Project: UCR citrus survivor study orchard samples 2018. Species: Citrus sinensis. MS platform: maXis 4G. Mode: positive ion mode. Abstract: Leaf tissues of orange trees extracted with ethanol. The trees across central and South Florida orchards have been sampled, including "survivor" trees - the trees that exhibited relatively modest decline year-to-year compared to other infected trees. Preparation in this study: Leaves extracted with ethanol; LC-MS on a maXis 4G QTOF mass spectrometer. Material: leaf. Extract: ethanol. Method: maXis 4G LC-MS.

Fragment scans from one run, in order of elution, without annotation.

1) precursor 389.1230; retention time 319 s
#ProductMz  I(rel)
255.0264  0.03
273.0408  0.03
284.0515  0.03
285.0755  0.03
310.0816  0.04
313.0722  0.10
316.0612  0.04
327.0850  0.04
327.1638  0.03
331.0786  0.12
343.0356  0.03
349.1396  0.10
350.1358  0.02
355.0856  0.04
356.0888  0.12
360.0995  0.05
374.1042  0.09
389.1235  1.00

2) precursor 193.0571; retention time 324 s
#ProductMz  I(rel)
122.0181  0.13
129.0114  0.14
133.0380  0.12
134.0160  0.15
134.0617  0.14
135.0470  0.19
135.0709  0.13
147.0081  0.11
151.0625  1.00
152.0311  0.30
166.0831  0.42
170.0383  0.38
179.0455  0.24
179.0952  0.24
180.0558  0.11
184.0942  0.13
187.0565  0.17
193.0580  0.14

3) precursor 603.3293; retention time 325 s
#ProductMz  I(rel)
81.0311  0.06
125.0563  0.11
135.1207  0.05
183.0977  0.12
229.0847  0.06
243.1733  0.13
244.1736  0.05
259.0921  0.09
281.0771  0.15
290.0801  0.05
327.1552  0.13
338.1040  0.05
343.2239  0.06
345.2385  0.47
346.2430  0.15
349.1411  1.00
350.1443  0.10
491.1564  0.05

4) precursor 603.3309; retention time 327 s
#ProductMz  I(rel)
81.0308  0.14
125.0574  0.12
147.1165  0.04
227.0660  0.04
229.0834  0.08
243.1719  0.20
271.0987  0.04
272.0682  0.04
273.0555  0.04
281.0771  0.11
299.0817  0.05
338.1037  0.04
345.2417  0.46
346.2373  0.07
349.1409  1.00
350.1443  0.18
386.1055  0.04
492.1430  0.04

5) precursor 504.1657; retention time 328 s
#ProductMz  I(rel)
201.0495  0.05
203.0484  0.06
229.0432  0.08
229.0847  0.31
244.0605  0.44
245.0753  0.14
251.0687  0.09
259.0962  0.80
260.0961  0.07
272.0569  0.69
273.0579  0.15
277.1473  0.05
277.1808  0.07
281.0754  0.20
353.0918  0.05
401.1124  0.12
486.1769  0.08
504.1667  1.00

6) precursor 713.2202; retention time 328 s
#ProductMz  I(rel)
335.0551  0.02
425.0827  0.31
426.0891  0.06
440.1091  0.09
441.1096  0.04
454.9376  0.02
455.0307  0.03
455.0797  0.02
455.1321  1.00
456.1354  0.23
457.1365  0.05
710.3935  0.03
711.4029  0.03

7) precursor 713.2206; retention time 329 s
#ProductMz  I(rel)
127.0395  0.04
199.1356  0.03
209.0712  0.03
230.0897  0.03
259.1001  0.07
318.1118  0.03
330.1106  0.04
334.1071  0.04
361.1932  0.04
382.0600  0.03
425.0850  0.17
426.1084  0.05
440.1039  0.13
441.1213  0.03
455.1320  1.00
456.1382  0.21
456.2704  0.04
457.1354  0.06

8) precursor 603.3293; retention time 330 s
#ProductMz  I(rel)
81.0304  0.13
125.0575  0.13
229.0847  0.04
243.1696  0.21
244.1758  0.04
259.0942  0.06
261.1844  0.05
272.0618  0.06
281.0841  0.06
327.1617  0.16
338.1042  0.05
345.2417  0.43
346.2467  0.09
349.1414  1.00
350.1381  0.17
375.1389  0.04
386.1072  0.04
491.1409  0.05

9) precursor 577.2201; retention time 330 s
#ProductMz  I(rel)
81.0290  0.04
134.0146  0.03
136.0730  0.04
187.0738  0.03
188.1062  0.03
243.1704  0.04
253.1436  0.03
259.0911  0.05
323.1469  0.08
345.2404  0.13
348.9996  0.03
349.1399  1.00
350.1414  0.20
352.9964  0.03
363.1377  0.03
460.1688  0.03
527.0822  0.04
575.3406  0.04

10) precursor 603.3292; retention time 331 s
#ProductMz  I(rel)
81.0312  0.10
125.0576  0.08
177.0553  0.04
243.1723  0.22
244.0610  0.04
244.1755  0.08
259.0953  0.05
280.0597  0.04
281.0778  0.09
327.1553  0.06
345.2406  0.59
346.2450  0.12
349.1404  1.00
350.1440  0.08
395.1054  0.04
491.1404  0.07
601.1359  0.04
601.2346  0.04

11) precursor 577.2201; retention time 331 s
#ProductMz  I(rel)
81.0314  0.07
81.0716  0.05
111.0795  0.04
125.0576  0.04
147.1158  0.04
169.0540  0.04
244.1811  0.04
269.0785  0.05
273.0641  0.04
281.0995  0.05
322.1525  0.04
323.1454  0.45
333.1436  0.04
346.2513  0.16
349.1419  1.00
350.1418  0.20
351.1396  0.05
462.6849  0.04

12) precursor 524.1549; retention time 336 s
#ProductMz  I(rel)
201.0414  0.11
215.0591  0.12
229.0859  0.27
244.0581  0.27
248.1524  0.11
258.0781  0.44
259.0758  0.15
265.0839  0.70
266.0916  0.17
267.0956  0.37
272.0572  0.59
273.0661  0.19
281.0789  0.46
282.0792  0.14
411.1354  0.11
416.1148  0.11
478.1071  0.17
524.1536  1.00

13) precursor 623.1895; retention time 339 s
#ProductMz  I(rel)
323.1473  0.57
324.1513  0.11
325.1534  0.03
365.0635  0.21
367.0740  0.02
380.0888  0.09
395.1100  1.00
396.1147  0.29
397.1007  0.04
621.4144  0.03

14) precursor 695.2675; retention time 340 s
#ProductMz  I(rel)
323.1463  1.00
324.1509  0.18
365.0630  0.20
366.0637  0.05
380.0851  0.08
395.1101  0.66
396.1135  0.14
397.1169  0.02

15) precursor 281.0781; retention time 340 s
#ProductMz  I(rel)
95.0887  0.07
144.0439  0.07
150.0116  0.06
156.0550  0.08
166.0182  0.08
178.0509  0.07
184.0752  0.07
194.0977  0.09
199.0225  0.07
201.0880  0.07
209.1511  0.07
240.0560  0.08
252.0560  0.11
258.0824  0.06
259.0870  0.08
262.0322  0.08
267.0619  0.11
281.0749  1.00

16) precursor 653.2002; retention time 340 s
#ProductMz  I(rel)
259.0978  0.02
323.1440  0.12
324.1490  0.08
327.1607  0.02
365.0617  0.14
366.0682  0.05
380.0854  0.10
395.1103  1.00
396.1136  0.25
397.1208  0.04

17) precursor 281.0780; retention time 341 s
#ProductMz  I(rel)
123.1194  0.03
148.0464  0.05
158.1024  0.03
167.0687  0.05
168.0847  0.03
181.0870  0.14
182.0964  0.03
193.9201  0.03
196.1134  0.06
211.0308  0.04
211.0686  0.04
235.1757  0.03
238.1497  0.03
244.2075  0.03
266.1521  0.13
267.0577  0.05
275.0978  0.04
281.0800  1.00

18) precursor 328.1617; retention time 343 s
#ProductMz  I(rel)
203.0341  0.15
213.0540  0.24
217.0484  0.16
225.0921  0.13
239.0698  0.64
241.0485  0.39
242.0818  0.30
255.0648  0.29
259.0979  0.43
268.0598  0.13
270.0759  0.64
271.0947  0.74
272.0989  0.15
285.1131  0.50
297.1124  0.56
298.1136  0.16
326.1372  0.81
328.1618  1.00

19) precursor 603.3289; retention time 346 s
#ProductMz  I(rel)
81.0289  0.10
125.0591  0.11
243.1690  0.21
244.1766  0.05
257.0639  0.08
272.0696  0.06
281.0736  0.10
315.1088  0.05
327.1553  0.20
343.2249  0.05
345.2428  0.43
346.2434  0.07
349.1415  1.00
386.1039  0.07
491.1357  0.08
600.2672  0.06
601.1397  0.05
601.3568  0.06

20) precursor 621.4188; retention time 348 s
#ProductMz  I(rel)
181.0866  0.02
281.0765  0.08
299.0890  0.02
323.1472  1.00
324.1489  0.13
340.1078  0.02
362.0992  0.08
363.1043  0.02
621.4183  0.49

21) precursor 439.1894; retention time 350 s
#ProductMz  I(rel)
140.9871  0.07
143.0005  0.06
156.0330  0.15
165.0163  0.30
166.0203  0.06
229.0833  0.12
277.1466  0.08
293.0518  0.05
358.1635  0.48
358.6676  0.11
359.6685  0.05
366.0300  0.08
367.1117  0.12
380.0410  0.05
385.1207  0.05
414.0909  0.05
423.1833  0.18
439.1895  1.00

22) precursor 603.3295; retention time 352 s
#ProductMz  I(rel)
81.0307  0.10
125.0577  0.13
183.0997  0.04
229.0849  0.05
243.1720  0.17
244.1760  0.09
261.1866  0.04
273.0612  0.05
275.0714  0.06
281.0785  0.11
326.1374  0.04
327.1564  0.06
345.2372  0.34
346.2428  0.09
349.1410  1.00
350.1481  0.09
429.0613  0.03
601.1567  0.03

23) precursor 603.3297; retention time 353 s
#ProductMz  I(rel)
81.0308  0.17
120.0818  0.06
125.0555  0.11
183.1010  0.05
229.0838  0.04
243.1722  0.17
244.1744  0.06
259.1007  0.06
281.0788  0.16
282.0843  0.05
299.0843  0.06
327.1613  0.04
343.2178  0.07
345.2377  0.39
346.2417  0.09
349.1403  1.00
350.1464  0.10
386.1159  0.07

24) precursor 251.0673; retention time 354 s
#ProductMz  I(rel)
82.9783  0.05
105.0313  0.06
133.1008  0.05
167.0718  0.10
170.0809  0.08
173.1329  0.08
193.0803  0.10
200.0485  0.05
205.0660  0.06
205.1024  0.05
213.0889  0.05
231.0489  0.06
233.0746  0.07
248.0520  0.04
249.1641  0.07
251.0695  1.00

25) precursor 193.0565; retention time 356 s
#ProductMz  I(rel)
89.9625  0.12
95.0485  0.13
120.0802  0.15
129.0779  0.12
133.0397  0.18
134.0174  0.13
135.0446  0.41
142.0434  0.17
143.0233  0.33
151.0571  0.14
155.0810  0.15
160.0470  0.14
161.0333  0.95
167.1076  0.16
170.0401  1.00
173.0453  0.12
179.0488  0.37
185.0603  0.22

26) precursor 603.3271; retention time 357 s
#ProductMz  I(rel)
125.0554  0.09
243.1709  0.16
259.1084  0.04
267.0331  0.04
279.1871  0.04
281.0739  0.09
282.0801  0.03
327.1652  0.03
344.2221  0.07
345.2396  0.35
346.2393  0.11
349.1405  1.00
350.1443  0.12
371.1020  0.05
379.0746  0.03
386.1062  0.08
387.1186  0.03
491.1437  0.04

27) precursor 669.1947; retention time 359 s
#ProductMz  I(rel)
229.0825  0.02
243.1770  0.03
281.0765  0.03
283.0791  0.02
345.2429  0.06
346.2455  0.04
349.1399  0.11
350.1456  0.04
381.0655  0.03
396.0769  0.05
411.1057  1.00
412.1077  0.27
413.1124  0.07
421.1589  0.02
437.1918  0.05
438.1976  0.04
439.1923  0.04

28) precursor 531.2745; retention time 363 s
#ProductMz  I(rel)
91.0538  0.03
111.0418  0.03
116.0673  0.03
119.0850  1.00
120.0883  0.14
133.0642  0.13
134.0682  0.03
135.0786  0.03
136.0796  0.02
199.1148  0.03
235.1494  0.04
259.0998  0.10
263.1287  0.13
264.1336  0.03
397.1991  0.04
411.1796  0.04
415.2209  0.02
531.2747  0.16

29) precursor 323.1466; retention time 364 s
#ProductMz  I(rel)
155.0836  0.04
182.0731  0.03
211.0772  0.07
213.0557  0.05
225.0926  0.04
227.0697  0.03
239.0725  0.11
241.0467  0.04
254.0911  0.03
255.0549  0.10
270.0772  0.17
271.0982  0.06
281.0797  0.48
282.0820  0.13
285.1138  0.03
290.0784  0.07
299.0902  0.12
323.1468  1.00

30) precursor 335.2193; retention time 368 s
#ProductMz  I(rel)
79.0605  0.10
109.0246  0.13
138.0515  0.12
203.1781  0.11
212.1408  0.11
228.9677  0.11
229.0822  0.14
250.9328  0.12
259.0629  0.11
259.1047  0.15
281.0886  0.15
283.1343  0.12
291.0700  0.19
308.1135  0.10
310.1048  0.11
315.1156  0.13
317.7164  0.12
335.2165  1.00

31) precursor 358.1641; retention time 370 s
#ProductMz  I(rel)
95.0835  0.02
131.0031  0.09
147.0318  0.09
149.0153  0.04
156.0356  0.24
158.9947  0.03
170.9941  0.03
182.0346  0.02
203.0231  0.02
209.0126  0.02
217.0365  0.03
228.0610  0.03
261.0290  0.02
277.1383  0.18
293.0555  0.08
311.0616  0.04
317.1832  0.03
358.1634  1.00

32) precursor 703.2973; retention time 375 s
#ProductMz  I(rel)
251.0669  0.07
441.1170  0.19
442.1180  0.28
443.1172  0.09
482.1591  0.09
483.1610  0.09
484.1673  0.09
497.1816  0.33
499.1677  0.08
556.1945  0.10
630.2335  0.08
657.2579  0.17
658.2665  0.13
659.2646  0.13
699.3674  0.10
700.3607  0.22
701.3632  0.11
703.2961  1.00

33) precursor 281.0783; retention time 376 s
#ProductMz  I(rel)
153.0412  0.01
163.1544  0.01
176.0469  0.02
185.0509  0.02
192.1390  0.03
217.7578  0.02
220.1288  0.02
222.0880  0.02
223.1772  0.02
231.0889  0.03
233.0671  0.01
261.0576  0.02
261.1114  0.02
263.0621  0.02
268.0618  0.02
275.0533  0.02
279.2011  0.02
281.0797  1.00

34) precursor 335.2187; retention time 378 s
#ProductMz  I(rel)
136.9823  0.10
187.0673  0.09
189.8845  0.09
202.1003  0.09
209.1085  0.11
211.0956  0.08
237.1261  0.09
249.1136  0.09
267.1855  0.11
280.1263  0.09
283.1736  0.09
305.0502  0.13
306.0993  0.15
310.1060  0.08
311.0649  0.10
320.1809  0.11
333.2082  0.13
335.2144  1.00

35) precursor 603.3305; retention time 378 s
#ProductMz  I(rel)
81.0298  0.11
107.0802  0.03
125.0575  0.12
163.1490  0.03
241.0491  0.04
243.1713  0.30
273.0573  0.04
281.0768  0.08
327.1593  0.05
328.1618  0.03
345.2416  0.36
346.2482  0.09
349.1412  1.00
350.1452  0.13
358.1609  0.06
379.0736  0.03
479.0802  0.03
487.2112  0.05

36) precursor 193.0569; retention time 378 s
#ProductMz  I(rel)
105.0426  0.16
123.0400  0.32
127.0530  0.28
128.0224  0.26
135.0452  0.79
151.0574  0.23
153.0460  0.23
161.0351  1.00
166.0793  0.27
169.0596  0.27
170.0471  0.28
173.0547  0.29
177.1342  0.16
179.0430  0.55
181.8389  0.09
182.0491  0.21
184.0462  0.35
190.0639  0.27

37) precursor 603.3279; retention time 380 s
#ProductMz  I(rel)
81.0300  0.15
125.0566  0.22
196.1097  0.05
243.1741  0.16
277.1365  0.05
281.0724  0.11
293.0499  0.06
327.1561  0.05
345.2377  0.67
346.2415  0.12
349.1416  1.00
350.1457  0.15
358.1644  0.27
358.6627  0.15
359.1590  0.05
487.2038  0.10
491.1454  0.11
601.2730  0.20

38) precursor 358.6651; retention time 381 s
#ProductMz  I(rel)
97.0285  0.07
135.0397  0.06
146.0286  0.07
149.0159  0.11
156.0370  0.09
158.9961  0.11
189.0127  0.05
199.0762  0.09
230.0891  0.06
236.0477  0.06
249.1137  0.07
258.0571  0.07
259.1601  0.09
277.1363  0.16
293.0537  0.10
300.0861  0.16
311.0583  0.07
358.6655  1.00

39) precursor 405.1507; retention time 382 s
#ProductMz  I(rel)
151.0403  0.03
153.0193  0.08
171.0798  0.04
179.0341  0.77
180.0358  0.03
227.1435  0.31
228.1492  0.04
329.0938  0.03
334.0916  0.07
335.0694  0.07
335.1270  0.03
347.1007  0.15
363.0839  0.03
375.0997  0.04
377.1488  0.11
378.1554  0.03
403.1830  0.04
405.1455  1.00

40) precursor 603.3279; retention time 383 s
#ProductMz  I(rel)
81.0310  0.14
99.0427  0.04
125.0572  0.08
243.1723  0.11
272.0638  0.04
281.0731  0.10
282.0758  0.06
286.0703  0.04
327.1585  0.11
345.2408  0.29
346.2390  0.07
349.1416  1.00
350.1418  0.12
367.1570  0.04
375.2476  0.09
386.1107  0.05
491.1387  0.05
601.2638  0.11

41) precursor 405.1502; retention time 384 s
#ProductMz  I(rel)
151.0386  0.06
153.0189  0.05
179.0341  0.38
180.0423  0.06
228.1454  0.06
259.0934  0.05
309.0850  0.12
334.0931  0.08
335.0641  0.09
335.1334  0.10
347.0999  0.29
357.0800  0.05
373.1024  0.05
375.0967  0.15
377.1469  0.15
378.1496  0.12
403.1903  0.06
405.1471  1.00

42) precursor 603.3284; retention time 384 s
#ProductMz  I(rel)
81.0313  0.08
81.0688  0.04
125.0578  0.13
163.1457  0.04
243.1724  0.19
259.0983  0.06
266.0665  0.05
281.0813  0.12
286.0699  0.04
299.0933  0.06
315.1960  0.06
345.1862  0.04
345.2413  0.53
346.2461  0.11
349.1402  1.00
350.1459  0.13
491.1396  0.06
601.2320  0.04

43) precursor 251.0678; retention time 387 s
#ProductMz  I(rel)
95.0458  0.06
103.0397  0.08
165.0597  0.11
177.0568  0.07
179.0407  0.09
204.1384  0.07
221.0608  0.06
225.0876  0.08
230.2790  0.11
233.1579  0.06
249.1822  0.12
251.0701  1.00

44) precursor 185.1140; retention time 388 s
#ProductMz  I(rel)
101.9474  0.06
117.9442  0.06
124.0088  0.09
143.0245  0.07
143.0890  0.07
143.9554  0.08
149.1333  0.07
150.0184  0.09
152.0322  0.26
156.0264  0.10
160.0435  0.07
161.0403  0.21
163.0369  0.07
169.0845  0.07
170.0432  0.16
179.0439  0.22
182.0511  0.26
185.1134  1.00

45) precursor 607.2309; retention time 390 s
#ProductMz  I(rel)
175.0391  0.05
203.0347  0.16
218.0567  0.09
219.0653  0.07
243.1740  0.06
244.0606  0.29
272.0564  0.50
273.0636  0.31
274.0689  0.14
281.0769  0.11
310.1090  0.09
323.0948  0.12
338.1106  0.17
339.1239  0.11
349.1391  1.00
350.1451  0.20
351.1421  0.07
605.4275  0.07

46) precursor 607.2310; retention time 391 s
#ProductMz  I(rel)
203.0345  0.15
218.0596  0.07
219.0609  0.13
244.0612  0.15
251.0699  0.06
272.0548  0.32
273.0604  0.15
274.0698  0.07
281.0785  0.30
323.0893  0.10
338.1144  0.07
345.2418  0.05
346.2415  0.07
349.0969  0.07
349.1422  1.00
350.1448  0.25
351.1521  0.07
376.1146  0.20

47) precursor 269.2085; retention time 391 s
#ProductMz  I(rel)
99.0857  0.07
105.0700  0.04
135.0842  0.12
137.0967  0.05
159.0476  0.07
163.0388  0.05
167.1147  0.05
173.1116  0.04
176.9891  0.05
181.1160  0.05
185.0658  0.05
189.9641  0.05
205.0916  0.05
211.0950  0.07
213.0843  0.05
259.0870  0.05
266.0672  0.08
269.2104  1.00

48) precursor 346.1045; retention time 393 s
#ProductMz  I(rel)
81.0306  0.12
116.0626  0.14
116.9939  0.08
125.0405  0.07
125.0577  0.22
175.0484  0.07
181.1055  0.07
219.0515  0.07
229.0792  0.10
230.1020  0.08
232.1225  0.09
243.1839  0.14
246.1190  0.06
247.1460  0.06
253.0973  0.06
315.0172  0.06
344.2139  0.06
346.1068  1.00

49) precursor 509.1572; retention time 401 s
#ProductMz  I(rel)
169.0509  0.02
229.0847  0.03
251.0678  0.50
252.0738  0.08
260.0995  0.03
269.0708  0.08
269.2089  0.08
270.0801  0.04
273.2348  0.03
281.0192  0.02
281.0775  1.00
282.0823  0.15
283.0833  0.03
299.0901  0.16
302.1080  0.02
402.1285  0.03
489.2871  0.02

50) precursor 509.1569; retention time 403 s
#ProductMz  I(rel)
133.0837  0.03
141.1719  0.03
151.0702  0.02
229.0816  0.03
251.0674  0.42
252.0705  0.12
259.0940  0.03
269.0752  0.09
269.2071  0.05
270.0813  0.03
281.0791  1.00
282.0822  0.19
299.0907  0.20
300.0908  0.03
395.1245  0.03
401.1229  0.03
461.2750  0.03
507.2153  0.04

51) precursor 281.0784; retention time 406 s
#ProductMz  I(rel)
123.1175  0.07
130.9968  0.09
151.0197  0.08
157.0091  0.07
159.1144  0.09
181.1186  0.07
207.0666  0.09
210.1423  0.07
219.1299  0.07
223.0948  0.11
227.9921  0.09
232.0484  0.07
253.8836  0.08
278.8334  0.08
279.1079  0.11
279.2094  0.12
279.2262  0.11
281.0754  1.00

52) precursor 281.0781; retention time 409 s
#ProductMz  I(rel)
81.0687  0.06
110.1054  0.14
111.1092  0.05
117.0601  0.06
139.1055  0.05
144.0664  0.07
149.0255  0.07
158.0796  0.07
195.1415  0.13
207.1719  0.07
227.0932  0.06
234.0140  0.06
237.1135  0.06
241.0465  0.07
251.1437  0.06
265.2036  0.07
272.2103  0.07
281.0795  1.00

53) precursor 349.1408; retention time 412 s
#ProductMz  I(rel)
85.0996  0.03
112.9649  0.03
121.0276  0.05
131.0026  0.04
147.0337  0.06
156.0374  0.07
175.0352  0.03
195.1271  0.04
228.0565  0.10
229.0818  0.05
266.1457  0.04
292.0693  0.06
299.0542  0.03
335.0890  0.04
335.2834  0.12
337.0649  0.10
347.1723  0.70
349.1426  1.00

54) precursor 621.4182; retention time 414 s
#ProductMz  I(rel)
87.0457  0.01
164.8139  0.01
198.0587  0.01
258.0777  0.02
259.0982  0.02
281.0743  0.01
286.0753  0.02
287.0758  0.01
308.0884  0.01
324.1226  0.04
325.1203  0.01
340.1164  0.02
352.1163  0.03
353.1133  0.01
363.2195  0.01
504.1090  0.01
618.4639  0.02
621.4193  1.00

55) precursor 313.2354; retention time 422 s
#ProductMz  I(rel)
81.0685  0.07
90.9779  0.05
139.0059  0.06
179.1441  0.05
181.0865  0.09
237.1161  0.06
238.0478  0.06
243.0676  0.07
254.0347  0.06
256.9777  0.06
257.0792  0.09
257.1071  0.05
271.0701  0.05
281.0833  0.05
286.0114  0.05
298.1139  0.06
311.1488  0.05
313.2344  1.00

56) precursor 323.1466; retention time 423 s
#ProductMz  I(rel)
183.0870  0.06
211.0779  0.05
227.0682  0.11
229.0494  0.08
239.0687  0.13
241.0503  0.13
253.0857  0.06
266.0843  0.08
271.0980  0.17
281.0782  1.00
282.0841  0.16
285.1104  0.09
290.0800  0.07
294.0723  0.23
297.1105  0.14
299.0908  0.17
321.2382  0.06
323.1451  0.77

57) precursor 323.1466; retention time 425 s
#ProductMz  I(rel)
161.1307  0.08
213.0541  0.08
239.0694  0.16
241.0522  0.13
243.0597  0.08
255.0639  0.09
259.0926  0.18
271.0951  0.09
281.0788  0.86
282.0833  0.16
285.1118  0.19
290.0791  0.11
294.0771  0.36
295.0800  0.12
297.1084  0.28
299.0871  0.17
309.1029  0.08
323.1470  1.00

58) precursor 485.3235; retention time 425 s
#ProductMz  I(rel)
141.0941  0.10
169.0498  0.08
213.0500  0.10
229.0483  0.10
229.0865  0.16
259.0962  1.00
260.0980  0.16
261.0999  0.09
283.2225  0.08
299.1100  0.07
331.2085  0.09
335.2583  0.14
383.1557  0.08
467.3589  0.08
467.3897  0.08
483.2938  0.09
483.3393  0.12
485.3192  0.86

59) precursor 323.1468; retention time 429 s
#ProductMz  I(rel)
185.0613  0.08
209.1282  0.10
211.0701  0.08
213.0539  0.17
227.0710  0.15
229.0900  0.12
239.0666  0.15
241.0506  0.19
255.0642  0.13
271.1036  0.15
272.0659  0.07
281.0793  1.00
285.1146  0.07
290.0806  0.08
294.0760  0.18
297.1126  0.17
299.0799  0.15
323.1477  0.85

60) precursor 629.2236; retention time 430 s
#ProductMz  I(rel)
210.1342  0.13
230.0898  0.12
327.1793  0.12
404.2011  0.13
467.1652  0.14
468.1741  0.13
481.1572  0.22
496.1617  0.15
541.2079  0.17
567.2294  0.14
569.2001  0.21
570.2139  0.18
571.2235  0.13
571.2469  0.13
600.2405  0.14
615.0403  0.15
626.2159  0.18
629.2197  1.00
